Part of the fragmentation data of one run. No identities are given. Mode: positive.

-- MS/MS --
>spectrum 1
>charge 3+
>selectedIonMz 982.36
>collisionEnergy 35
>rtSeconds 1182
896.80 51,
902.72 66,
927.45 46,
932.79 42,
938.81 47,
945.76 57,
957.34 85,
958.68 64,
960.81 38,
961.47 100,
964.77 78,
1280.56 45,
1289.56 98,
1391.42 41

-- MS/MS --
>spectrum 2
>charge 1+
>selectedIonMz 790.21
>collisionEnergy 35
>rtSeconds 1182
273.20 2,
317.02 3,
318.04 14,
333.04 100,
334.16 3,
345.09 2,
375.11 11,
465.12 17,
477.23 4,
495.02 11,
573.32 3,
626.94 7,
656.91 9,
772.13 3

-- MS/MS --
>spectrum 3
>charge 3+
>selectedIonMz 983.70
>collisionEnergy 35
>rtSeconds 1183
897.42 36,
903.27 34,
928.69 30,
946.42 51,
948.46 32,
952.49 62,
957.99 100,
961.73 60,
962.54 37,
965.26 76,
967.86 31,
1289.77 42,
1290.62 33,
1392.32 37

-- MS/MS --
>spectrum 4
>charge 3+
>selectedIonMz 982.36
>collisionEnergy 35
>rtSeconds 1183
896.70 52,
903.10 66,
945.96 56,
951.62 66,
952.52 55,
955.57 46,
957.46 100,
961.06 71,
961.87 90,
964.98 82,
966.56 48,
1289.62 98,
1353.50 38,
1391.62 54

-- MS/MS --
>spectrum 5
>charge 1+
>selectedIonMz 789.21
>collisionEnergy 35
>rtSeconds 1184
317.23 3,
318.12 14,
333.15 100,
345.18 1,
375.21 7,
465.01 5,
477.07 2,
494.94 7,
507.07 2,
627.14 5,
656.85 7

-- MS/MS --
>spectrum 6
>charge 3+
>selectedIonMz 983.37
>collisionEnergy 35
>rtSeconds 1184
897.59 33,
902.97 59,
928.22 35,
942.76 37,
952.21 100,
957.50 98,
958.27 56,
959.26 58,
961.50 32,
962.11 57,
964.65 45,
965.37 82,
1289.80 51,
1391.49 34

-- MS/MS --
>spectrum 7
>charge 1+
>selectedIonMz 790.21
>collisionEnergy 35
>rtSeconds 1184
319.09 10,
333.08 82,
334.08 100,
375.23 14,
495.94 11,
531.16 13,
578.41 17,
613.40 10,
628.17 15,
657.76 10,
693.84 27,
728.49 10,
760.13 29,
772.29 43

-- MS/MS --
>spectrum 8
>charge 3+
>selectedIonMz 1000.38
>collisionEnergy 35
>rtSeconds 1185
915.29 34,
920.94 41,
946.02 48,
960.31 38,
965.82 25,
969.76 100,
973.96 30,
975.48 99,
979.54 80,
982.99 45,
985.35 25,
1308.33 27,
1316.58 39,
1410.08 26

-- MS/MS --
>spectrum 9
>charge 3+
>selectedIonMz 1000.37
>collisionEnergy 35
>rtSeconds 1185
920.98 34,
934.54 23,
960.80 34,
964.06 47,
966.39 47,
969.48 49,
970.32 59,
975.10 35,
975.78 100,
979.28 33,
980.09 30,
982.95 44,
1308.05 21,
1316.35 32

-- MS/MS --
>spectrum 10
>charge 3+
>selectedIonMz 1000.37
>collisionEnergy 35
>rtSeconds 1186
920.63 46,
936.37 24,
946.00 22,
951.26 32,
960.27 29,
963.75 52,
966.06 28,
969.82 52,
975.39 100,
979.32 68,
982.70 50,
1307.76 32,
1316.56 61,
1418.38 37

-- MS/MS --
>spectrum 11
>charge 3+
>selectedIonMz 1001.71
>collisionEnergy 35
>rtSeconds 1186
921.48 22,
947.06 17,
961.08 22,
964.14 23,
966.42 19,
970.04 54,
971.02 27,
974.17 16,
975.97 100,
977.67 16,
979.63 18,
980.30 38,
983.16 33,
1317.12 28

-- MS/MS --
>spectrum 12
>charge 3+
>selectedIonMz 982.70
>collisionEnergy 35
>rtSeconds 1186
902.42 38,
927.16 28,
942.20 30,
951.63 52,
955.20 30,
957.42 82,
959.23 29,
960.93 59,
961.67 38,
964.70 100,
965.43 31,
1288.51 46,
1289.63 62,
1391.13 29

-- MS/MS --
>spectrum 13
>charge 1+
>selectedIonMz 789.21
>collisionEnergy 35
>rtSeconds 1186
317.99 3,
333.19 100,
364.49 3,
375.13 8,
409.29 3,
465.23 6,
477.15 3,
495.07 7,
612.29 2,
656.92 5,
658.31 6,
729.04 3,
764.75 2,
771.14 4

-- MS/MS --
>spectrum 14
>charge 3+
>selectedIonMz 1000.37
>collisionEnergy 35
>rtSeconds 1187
915.11 27,
920.94 38,
946.26 34,
960.26 22,
963.64 45,
964.43 21,
969.79 61,
975.65 100,
979.41 37,
980.10 23,
982.68 38,
983.46 21,
1316.62 43,
1419.26 19

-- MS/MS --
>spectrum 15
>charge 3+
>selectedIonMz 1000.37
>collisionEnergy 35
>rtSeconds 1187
920.74 50,
940.22 33,
951.18 26,
963.61 27,
965.32 25,
966.17 27,
969.43 37,
970.12 26,
973.56 30,
975.50 100,
979.60 79,
982.79 53,
1316.53 57,
1418.44 23

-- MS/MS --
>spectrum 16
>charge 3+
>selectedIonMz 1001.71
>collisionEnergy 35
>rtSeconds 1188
921.36 24,
946.44 30,
952.14 24,
960.90 32,
964.14 24,
964.93 23,
966.15 22,
966.97 30,
970.32 68,
976.06 100,
979.65 24,
980.37 37,
983.60 42,
1317.67 33

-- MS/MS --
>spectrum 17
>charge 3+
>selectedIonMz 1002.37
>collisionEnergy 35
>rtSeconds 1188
921.96 53,
937.24 36,
947.26 37,
958.43 42,
961.68 42,
964.83 51,
965.59 39,
967.46 36,
970.88 99,
976.89 100,
981.22 63,
984.08 75,
1318.61 68,
1420.55 61

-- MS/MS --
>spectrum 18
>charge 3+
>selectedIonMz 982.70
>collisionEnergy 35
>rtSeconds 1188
896.96 55,
902.26 43,
921.97 41,
942.41 58,
946.03 57,
948.24 43,
951.70 96,
955.69 44,
957.43 79,
961.73 90,
964.30 79,
964.92 100,
1289.20 63,
1391.69 52

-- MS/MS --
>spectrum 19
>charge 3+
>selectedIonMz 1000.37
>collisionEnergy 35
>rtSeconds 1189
920.76 31,
960.40 25,
961.18 21,
963.57 25,
964.18 24,
969.79 78,
970.66 31,
975.56 100,
979.63 65,
983.31 42,
1307.93 23,
1316.28 22,
1317.17 32,
1409.93 26

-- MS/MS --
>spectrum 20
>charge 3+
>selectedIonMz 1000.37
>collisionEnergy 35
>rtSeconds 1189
914.85 31,
920.54 29,
940.39 30,
945.85 46,
963.49 30,
966.14 48,
969.61 67,
975.14 72,
975.81 67,
979.51 100,
983.11 53,
1316.59 99,
1380.87 26,
1418.44 28

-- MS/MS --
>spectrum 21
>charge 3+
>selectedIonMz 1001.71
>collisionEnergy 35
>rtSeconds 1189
921.30 34,
951.78 22,
961.04 28,
963.95 27,
964.72 24,
966.78 24,
970.21 100,
975.75 55,
976.35 63,
980.19 62,
983.38 57,
985.86 24,
1317.14 50,
1419.11 22

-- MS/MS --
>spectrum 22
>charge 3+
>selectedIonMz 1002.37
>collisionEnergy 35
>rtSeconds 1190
916.15 30,
922.40 33,
941.38 29,
946.89 26,
961.58 34,
965.07 45,
970.96 68,
976.71 100,
980.55 65,
981.17 35,
984.18 66,
986.48 37,
1318.09 36,
1420.44 40

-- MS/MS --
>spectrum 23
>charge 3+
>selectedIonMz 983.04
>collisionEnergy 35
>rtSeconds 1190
902.77 40,
928.08 36,
942.62 38,
946.11 30,
951.87 79,
957.54 100,
959.41 34,
961.39 69,
962.34 32,
964.58 65,
965.26 31,
1290.07 24,
1382.82 25,
1391.48 22

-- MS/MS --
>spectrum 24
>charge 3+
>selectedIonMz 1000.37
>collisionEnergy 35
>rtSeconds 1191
920.80 38,
946.01 21,
960.39 19,
962.87 17,
966.20 18,
969.36 22,
969.97 37,
975.72 100,
979.35 29,
980.08 18,
983.04 33,
985.33 17,
1317.07 27,
1418.83 22

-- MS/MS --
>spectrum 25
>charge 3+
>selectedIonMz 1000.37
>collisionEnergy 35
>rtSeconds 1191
920.80 49,
946.13 39,
960.58 35,
964.21 32,
969.56 72,
975.38 100,
976.60 32,
979.06 40,
979.74 80,
982.65 32,
1316.09 36,
1316.77 42,
1400.67 27,
1418.38 37

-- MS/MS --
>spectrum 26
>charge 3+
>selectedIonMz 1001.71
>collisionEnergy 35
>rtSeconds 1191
921.32 37,
946.61 16,
964.45 31,
966.80 18,
970.01 52,
970.89 27,
976.00 100,
980.16 54,
982.91 26,
983.84 19,
985.77 28,
1308.73 21,
1317.25 35,
1419.15 19

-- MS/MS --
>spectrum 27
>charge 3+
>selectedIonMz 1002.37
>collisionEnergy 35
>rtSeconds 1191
922.23 50,
941.42 32,
942.09 39,
958.00 35,
962.02 46,
965.29 65,
967.69 38,
970.90 100,
974.97 33,
976.77 97,
980.72 97,
984.12 61,
1318.26 50,
1420.70 72

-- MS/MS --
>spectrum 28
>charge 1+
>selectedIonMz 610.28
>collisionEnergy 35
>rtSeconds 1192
174.16 4,
195.13 17,
224.11 3,
236.19 8,
365.23 15,
366.24 6,
368.19 12,
397.28 100,
398.28 23,
436.14 12,
448.23 95,
449.18 26,
577.17 23,
578.25 8

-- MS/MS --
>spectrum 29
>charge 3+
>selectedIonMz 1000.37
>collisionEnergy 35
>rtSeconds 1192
915.23 20,
921.37 22,
940.22 26,
946.21 25,
964.06 54,
969.81 58,
973.65 22,
974.43 20,
975.67 100,
979.15 22,
979.83 40,
980.54 24,
983.09 22,
1316.55 37

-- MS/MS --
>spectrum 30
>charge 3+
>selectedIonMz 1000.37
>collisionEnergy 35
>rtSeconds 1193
915.02 27,
954.53 21,
960.30 24,
963.77 55,
966.10 25,
969.64 76,
973.77 22,
975.41 100,
976.31 25,
979.19 42,
979.86 35,
982.95 23,
1316.58 85,
1418.81 20

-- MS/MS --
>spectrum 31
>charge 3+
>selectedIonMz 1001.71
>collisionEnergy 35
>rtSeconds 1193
921.13 37,
946.76 27,
957.39 30,
961.06 36,
963.44 16,
964.50 25,
966.80 25,
970.30 78,
976.08 100,
979.57 18,
980.29 37,
983.22 23,
984.13 29,
1317.43 24

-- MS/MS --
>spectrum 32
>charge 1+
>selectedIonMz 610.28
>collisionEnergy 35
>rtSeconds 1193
195.10 18,
224.21 3,
236.11 8,
365.24 12,
366.26 6,
368.21 11,
397.27 95,
398.37 20,
436.17 12,
448.20 100,
449.21 21,
577.21 23,
578.23 7,
592.16 3

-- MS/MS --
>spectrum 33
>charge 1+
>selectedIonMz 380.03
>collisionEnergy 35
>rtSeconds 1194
310.10 11,
311.07 35,
311.96 100

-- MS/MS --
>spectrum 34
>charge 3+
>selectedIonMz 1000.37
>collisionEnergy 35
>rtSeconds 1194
940.19 32,
947.28 24,
951.31 28,
960.49 29,
963.98 40,
969.69 62,
975.82 100,
976.69 27,
979.88 89,
983.38 71,
1299.69 25,
1316.28 24,
1317.06 31,
1418.97 29

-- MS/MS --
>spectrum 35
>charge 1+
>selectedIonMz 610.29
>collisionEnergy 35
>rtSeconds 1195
174.16 3,
195.07 16,
224.11 3,
236.15 9,
365.18 15,
366.18 5,
368.17 11,
397.18 93,
398.25 25,
436.22 12,
448.13 100,
449.25 21,
577.22 24,
578.34 8

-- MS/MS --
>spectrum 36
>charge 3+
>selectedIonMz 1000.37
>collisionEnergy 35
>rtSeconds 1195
920.66 29,
946.15 23,
957.92 23,
963.78 24,
965.40 20,
969.71 65,
974.04 24,
975.48 100,
976.73 27,
979.07 37,
979.71 36,
982.64 29,
1316.54 59,
1380.69 21

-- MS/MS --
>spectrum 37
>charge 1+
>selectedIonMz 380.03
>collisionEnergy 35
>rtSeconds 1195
185.18 1,
310.00 9,
311.18 37,
312.00 100

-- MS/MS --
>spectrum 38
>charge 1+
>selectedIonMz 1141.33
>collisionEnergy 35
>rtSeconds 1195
915.40 3,
984.18 2,
1011.05 3,
1011.66 4,
1012.54 3,
1054.23 4,
1055.25 2,
1078.40 2,
1081.88 13,
1082.54 100,
1083.64 52,
1112.55 4,
1122.52 56,
1123.65 20

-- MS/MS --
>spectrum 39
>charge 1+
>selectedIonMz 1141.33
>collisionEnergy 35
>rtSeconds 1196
915.60 3,
936.13 2,
1011.44 5,
1012.54 3,
1054.67 6,
1055.57 2,
1078.49 2,
1081.76 16,
1082.52 100,
1083.53 48,
1112.67 2,
1113.50 2,
1122.59 49,
1123.58 17

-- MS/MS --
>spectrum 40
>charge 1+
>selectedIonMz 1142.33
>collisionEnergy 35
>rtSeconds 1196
656.69 2,
881.32 4,
915.24 2,
916.47 3,
959.12 7,
1012.55 9,
1039.14 3,
1055.71 4,
1082.86 13,
1083.56 100,
1084.61 31,
1113.47 4,
1123.65 54,
1124.72 17

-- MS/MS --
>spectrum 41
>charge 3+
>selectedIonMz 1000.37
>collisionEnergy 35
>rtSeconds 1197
946.24 26,
958.49 28,
960.38 49,
963.96 54,
966.37 28,
969.89 100,
975.58 87,
976.40 24,
979.64 64,
980.53 45,
982.72 47,
983.49 33,
1317.48 24,
1380.98 22

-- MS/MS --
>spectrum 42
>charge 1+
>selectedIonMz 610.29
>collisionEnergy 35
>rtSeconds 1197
174.15 4,
195.11 19,
236.22 9,
365.25 15,
366.31 5,
368.23 11,
397.25 100,
398.22 25,
434.20 4,
436.06 14,
448.19 100,
449.22 23,
577.22 23,
578.25 8

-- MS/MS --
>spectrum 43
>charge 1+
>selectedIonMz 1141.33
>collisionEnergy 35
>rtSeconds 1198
880.81 4,
915.29 2,
1011.58 7,
1012.48 4,
1050.35 4,
1054.63 6,
1055.54 3,
1061.34 2,
1081.93 16,
1082.56 100,
1083.53 65,
1112.42 4,
1122.56 34,
1123.57 26

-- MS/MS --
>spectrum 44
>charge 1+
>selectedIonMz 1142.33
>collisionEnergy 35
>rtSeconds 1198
423.34 2,
495.13 2,
881.77 3,
958.32 2,
1012.53 2,
1055.38 6,
1056.45 2,
1082.94 27,
1083.60 100,
1084.63 49,
1095.72 2,
1113.86 5,
1123.53 57,
1124.59 9

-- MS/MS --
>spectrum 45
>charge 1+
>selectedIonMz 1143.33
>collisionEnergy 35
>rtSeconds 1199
739.96 1,
827.58 1,
917.36 5,
962.31 1,
1041.56 1,
1056.19 3,
1082.80 12,
1084.38 100,
1085.51 19,
1114.39 1,
1124.56 14,
1125.68 4

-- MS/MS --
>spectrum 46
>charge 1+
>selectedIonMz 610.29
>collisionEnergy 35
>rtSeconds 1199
174.11 3,
195.11 18,
224.18 3,
236.15 10,
365.22 14,
366.23 4,
368.16 11,
397.18 100,
398.18 24,
436.21 13,
448.20 98,
449.24 25,
577.24 23,
578.30 7

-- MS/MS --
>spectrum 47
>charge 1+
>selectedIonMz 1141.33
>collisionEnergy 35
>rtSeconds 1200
880.50 2,
915.54 2,
1011.58 3,
1012.47 1,
1054.50 4,
1055.60 2,
1082.43 100,
1083.63 34,
1112.48 3,
1113.44 2,
1121.83 1,
1122.51 36,
1123.64 10

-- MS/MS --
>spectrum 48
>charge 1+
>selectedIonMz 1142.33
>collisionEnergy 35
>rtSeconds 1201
599.38 2,
783.37 2,
881.54 2,
917.78 1,
966.56 1,
1012.68 9,
1055.98 5,
1079.64 2,
1083.52 100,
1084.66 33,
1113.62 3,
1114.49 2,
1123.54 39,
1124.66 13

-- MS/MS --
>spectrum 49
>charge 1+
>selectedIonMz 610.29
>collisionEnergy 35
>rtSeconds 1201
195.12 18,
224.15 4,
236.13 9,
365.26 13,
366.24 5,
368.13 11,
397.25 98,
398.29 23,
434.16 3,
436.23 11,
448.20 100,
449.24 25,
577.26 24,
578.28 8

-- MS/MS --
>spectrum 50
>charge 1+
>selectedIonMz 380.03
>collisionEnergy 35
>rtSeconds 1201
310.05 11,
311.08 35,
311.94 100

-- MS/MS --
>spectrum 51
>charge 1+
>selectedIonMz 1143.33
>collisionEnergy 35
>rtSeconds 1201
824.48 2,
917.44 2,
1012.58 3,
1013.66 3,
1043.15 3,
1060.51 3,
1067.54 3,
1083.45 12,
1084.50 100,
1085.46 32,
1096.57 2,
1123.20 4,
1124.49 33,
1125.53 7

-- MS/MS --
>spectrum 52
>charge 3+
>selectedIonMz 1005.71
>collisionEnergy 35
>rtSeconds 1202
926.12 28,
956.59 27,
960.21 26,
963.84 37,
965.48 38,
966.11 35,
975.04 64,
979.63 26,
980.93 100,
982.17 30,
984.55 58,
985.27 49,
988.29 54,
1211.40 29

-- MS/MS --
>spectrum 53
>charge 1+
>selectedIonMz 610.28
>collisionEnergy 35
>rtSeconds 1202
174.12 4,
195.17 19,
236.13 10,
365.19 16,
366.29 4,
368.10 13,
397.17 97,
398.25 21,
436.13 13,
448.17 100,
449.18 25,
577.19 24,
578.35 10,
592.30 4

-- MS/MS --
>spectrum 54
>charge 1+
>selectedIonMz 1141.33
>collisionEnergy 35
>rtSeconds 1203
915.47 2,
993.06 2,
1011.58 7,
1012.51 2,
1050.65 1,
1054.59 6,
1055.58 3,
1081.71 8,
1082.50 100,
1083.62 39,
1112.34 1,
1116.03 2,
1122.50 43,
1123.57 17

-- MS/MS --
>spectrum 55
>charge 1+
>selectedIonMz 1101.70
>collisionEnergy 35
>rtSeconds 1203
339.07 5,
391.20 4,
485.28 15,
486.24 8,
504.14 6,
607.31 10,
647.27 21,
665.26 100,
891.26 5,
892.31 6,
988.31 4,
1043.39 13,
1073.36 4,
1083.52 24

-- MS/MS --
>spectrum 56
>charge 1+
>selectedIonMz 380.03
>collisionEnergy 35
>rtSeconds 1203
310.05 8,
311.01 25,
311.96 100

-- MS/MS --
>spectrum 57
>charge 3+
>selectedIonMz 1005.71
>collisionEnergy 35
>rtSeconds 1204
926.16 62,
969.46 82,
974.70 67,
975.40 81,
979.07 72,
980.88 100,
982.84 49,
984.83 80,
985.46 80,
988.35 75,
989.01 46,
990.63 62,
1302.44 53,
1388.48 51

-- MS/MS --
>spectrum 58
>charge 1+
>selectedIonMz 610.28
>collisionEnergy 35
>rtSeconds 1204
174.17 3,
195.09 19,
236.18 9,
365.22 14,
366.32 5,
368.21 11,
397.22 99,
398.24 23,
436.16 12,
437.22 3,
448.13 100,
449.14 22,
577.22 25,
578.31 9

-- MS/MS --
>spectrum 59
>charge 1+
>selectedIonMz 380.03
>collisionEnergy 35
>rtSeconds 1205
310.00 12,
311.17 54,
311.99 100

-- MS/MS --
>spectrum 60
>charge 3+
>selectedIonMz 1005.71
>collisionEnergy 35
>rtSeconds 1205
926.02 34,
945.13 24,
951.31 27,
954.05 30,
960.04 40,
963.34 33,
965.50 33,
968.98 28,
975.19 37,
978.77 29,
980.79 100,
982.36 51,
984.87 93,
988.09 67

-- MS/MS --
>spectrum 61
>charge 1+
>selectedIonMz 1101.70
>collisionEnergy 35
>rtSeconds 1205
339.24 7,
391.22 4,
485.32 19,
486.27 7,
504.26 5,
598.25 3,
607.37 7,
647.26 20,
665.20 100,
892.39 5,
970.39 4,
1043.42 14,
1083.11 5,
1083.74 23

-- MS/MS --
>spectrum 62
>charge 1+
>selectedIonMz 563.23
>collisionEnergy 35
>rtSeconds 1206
213.40 17,
237.10 15,
338.05 11,
347.95 14,
413.30 13,
497.89 25,
499.59 33,
509.33 22,
527.57 22,
533.54 64,
534.62 100,
535.31 20,
543.42 12,
554.22 46

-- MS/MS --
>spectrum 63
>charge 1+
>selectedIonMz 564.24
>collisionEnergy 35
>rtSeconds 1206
401.14 28,
402.42 25,
433.23 22,
449.61 42,
461.97 30,
466.34 33,
471.71 24,
485.61 50,
496.90 27,
535.01 56,
542.66 100,
546.25 19,
548.48 20,
551.95 30

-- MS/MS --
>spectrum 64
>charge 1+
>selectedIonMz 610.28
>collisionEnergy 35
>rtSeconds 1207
195.10 19,
224.27 4,
236.15 10,
365.24 16,
366.25 5,
368.16 14,
397.21 99,
398.31 26,
434.22 3,
436.09 14,
448.22 100,
449.27 21,
577.24 24,
578.32 10

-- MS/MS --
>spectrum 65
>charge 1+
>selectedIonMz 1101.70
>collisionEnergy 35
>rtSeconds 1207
338.96 7,
391.32 5,
485.24 15,
486.21 10,
504.26 5,
514.24 5,
607.35 11,
632.29 5,
647.26 34,
665.22 100,
892.31 6,
970.23 5,
1043.27 20,
1083.51 23

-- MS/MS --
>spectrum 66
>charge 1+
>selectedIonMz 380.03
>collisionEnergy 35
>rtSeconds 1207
310.01 5,
311.23 31,
311.99 100

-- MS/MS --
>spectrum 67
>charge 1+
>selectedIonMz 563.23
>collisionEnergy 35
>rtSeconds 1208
247.12 21,
268.21 25,
343.28 31,
401.31 42,
433.33 29,
434.57 39,
442.16 68,
472.41 32,
487.98 32,
501.27 46,
534.36 32,
535.18 25,
551.66 64,
554.34 100

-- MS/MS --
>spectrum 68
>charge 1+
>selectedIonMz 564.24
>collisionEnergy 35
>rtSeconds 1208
162.87 17,
237.33 14,
245.24 27,
422.11 13,
456.17 16,
471.51 19,
488.90 14,
524.22 15,
527.53 18,
534.30 32,
535.07 100,
542.74 13,
546.57 42,
554.96 16

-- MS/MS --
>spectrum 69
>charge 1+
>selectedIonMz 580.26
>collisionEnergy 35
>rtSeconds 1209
195.36 11,
335.29 10,
336.32 10,
338.20 8,
367.32 82,
368.32 100,
419.28 9,
448.17 14,
494.72 12,
536.44 11,
547.44 15,
548.32 36,
551.03 27,
560.91 15

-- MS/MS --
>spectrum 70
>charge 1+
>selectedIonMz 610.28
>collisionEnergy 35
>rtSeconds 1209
195.09 18,
236.13 10,
365.25 14,
366.28 5,
368.23 10,
397.19 93,
398.20 26,
434.21 3,
436.05 14,
448.19 100,
449.18 22,
577.23 21,
578.36 9,
592.27 3

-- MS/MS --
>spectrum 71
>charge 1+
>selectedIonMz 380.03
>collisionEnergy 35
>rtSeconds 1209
310.14 8,
311.20 28,
312.01 100

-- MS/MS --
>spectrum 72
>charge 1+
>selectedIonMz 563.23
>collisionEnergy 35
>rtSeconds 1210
177.11 14,
211.25 25,
233.10 27,
287.30 36,
462.19 34,
473.08 52,
475.54 16,
476.22 65,
498.05 23,
533.68 100,
534.41 55,
544.81 59,
546.79 70,
553.81 24

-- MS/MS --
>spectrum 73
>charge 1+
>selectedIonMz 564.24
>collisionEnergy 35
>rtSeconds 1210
251.06 24,
287.13 30,
417.35 26,
443.00 33,
444.25 24,
469.26 45,
507.37 27,
520.39 31,
521.60 29,
526.32 25,
534.33 40,
537.31 100,
541.93 40,
547.07 30

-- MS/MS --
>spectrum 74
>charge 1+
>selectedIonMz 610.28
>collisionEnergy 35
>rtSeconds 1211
195.09 18,
224.16 3,
236.24 9,
365.24 13,
366.30 5,
368.16 12,
397.23 94,
398.24 27,
434.19 4,
436.06 14,
448.21 100,
449.31 23,
577.24 23,
578.30 9

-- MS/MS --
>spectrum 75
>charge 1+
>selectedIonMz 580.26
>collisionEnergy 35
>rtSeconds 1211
195.20 16,
236.22 18,
268.31 9,
335.10 23,
336.32 40,
339.04 15,
367.27 67,
368.25 100,
448.99 26,
532.33 10,
548.05 17,
550.44 10,
562.81 13,
570.35 48

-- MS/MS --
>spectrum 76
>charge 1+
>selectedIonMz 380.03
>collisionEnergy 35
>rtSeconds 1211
309.99 7,
311.11 32,
311.95 100

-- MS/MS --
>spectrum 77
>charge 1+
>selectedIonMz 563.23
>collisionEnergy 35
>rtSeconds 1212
343.43 33,
381.23 6,
387.15 12,
415.97 6,
458.53 7,
474.78 16,
475.97 26,
491.79 6,
524.65 24,
527.57 8,
530.86 7,
534.06 100,
541.20 36,
554.61 11

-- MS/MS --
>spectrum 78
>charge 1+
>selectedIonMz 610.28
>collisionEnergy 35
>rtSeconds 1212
195.12 19,
236.14 9,
365.21 13,
366.19 6,
368.18 12,
397.19 100,
398.33 24,
434.29 3,
436.05 13,
448.12 96,
449.18 26,
577.26 21,
578.25 9,
592.25 4

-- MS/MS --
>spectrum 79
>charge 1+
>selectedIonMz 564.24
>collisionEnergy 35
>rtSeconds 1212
170.09 43,
222.83 26,
338.30 25,
431.40 26,
461.28 54,
462.14 26,
465.42 46,
476.70 64,
510.79 57,
524.32 37,
528.02 58,
537.20 52,
538.82 100,
546.46 45

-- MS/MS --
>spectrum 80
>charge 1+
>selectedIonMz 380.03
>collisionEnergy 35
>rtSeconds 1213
310.14 10,
311.22 39,
312.08 100

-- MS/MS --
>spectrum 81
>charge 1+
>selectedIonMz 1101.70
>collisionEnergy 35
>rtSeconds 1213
339.21 7,
485.32 20,
486.32 8,
504.24 5,
607.22 14,
637.36 4,
647.23 28,
665.24 100,
891.24 7,
892.36 4,
970.42 5,
988.44 6,
1043.28 18,
1083.60 23

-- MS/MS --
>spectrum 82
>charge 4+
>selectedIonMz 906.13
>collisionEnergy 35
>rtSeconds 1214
877.88 13,
1040.38 14,
1082.48 45,
1088.55 53,
1115.40 52,
1116.26 13,
1120.93 44,
1121.70 100,
1126.44 14,
1131.95 14,
1153.84 13,
1159.27 26,
1164.22 16,
1170.50 34

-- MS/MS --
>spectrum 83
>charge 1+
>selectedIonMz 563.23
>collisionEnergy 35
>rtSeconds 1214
351.10 10,
386.99 16,
400.53 15,
420.86 6,
424.18 13,
440.86 13,
475.58 21,
501.38 18,
515.33 30,
530.06 13,
531.84 10,
533.34 100,
534.12 94,
545.33 14

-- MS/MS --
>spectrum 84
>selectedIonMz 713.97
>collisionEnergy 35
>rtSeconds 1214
561.00 54,
652.57 33,
678.69 33,
695.23 35,
697.03 100,
700.22 39

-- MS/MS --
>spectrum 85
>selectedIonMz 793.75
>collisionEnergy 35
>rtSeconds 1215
741.82 42,
748.22 47,
750.59 46,
753.80 39,
764.38 39,
771.83 61,
772.80 41,
774.43 100

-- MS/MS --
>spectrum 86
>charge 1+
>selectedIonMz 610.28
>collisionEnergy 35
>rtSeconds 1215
195.11 17,
236.16 10,
365.22 14,
366.18 5,
368.14 10,
397.19 98,
398.26 25,
434.28 3,
436.08 12,
448.19 100,
449.21 22,
577.22 24,
578.27 8,
592.28 3

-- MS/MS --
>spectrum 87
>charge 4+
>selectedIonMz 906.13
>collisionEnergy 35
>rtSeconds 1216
1076.40 17,
1082.47 25,
1088.53 68,
1110.27 10,
1115.28 32,
1116.11 18,
1121.31 100,
1122.13 19,
1126.24 12,
1147.33 10,
1153.42 9,
1159.41 13,
1164.30 12,
1170.56 34

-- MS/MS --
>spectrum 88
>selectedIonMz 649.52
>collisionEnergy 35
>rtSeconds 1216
289.00 8,
359.90 11,
561.16 22,
623.40 20,
633.75 100,
634.84 12,
636.43 8

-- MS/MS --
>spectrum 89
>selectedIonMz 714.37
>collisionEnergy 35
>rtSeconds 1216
359.93 37,
561.08 74,
691.19 50,
695.32 62,
696.93 100

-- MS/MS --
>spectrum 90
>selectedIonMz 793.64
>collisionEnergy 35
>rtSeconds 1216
360.04 33,
747.40 39,
750.87 35,
761.51 47,
772.44 48,
774.48 100

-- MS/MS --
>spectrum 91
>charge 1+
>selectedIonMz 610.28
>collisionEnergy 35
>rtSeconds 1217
174.22 3,
195.15 13,
224.27 3,
236.15 9,
365.26 11,
366.23 5,
368.15 12,
397.22 95,
398.22 24,
436.16 12,
448.19 100,
449.27 21,
577.18 23,
578.25 7

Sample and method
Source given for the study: Spinacia oleracea
Acquired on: LTQ-FT (Thermo Fisher Scientific)
Run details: treatment: UV cut film; organism: Spinacia oleracea; tissue: leaf; cultivar: Kanaji
Repository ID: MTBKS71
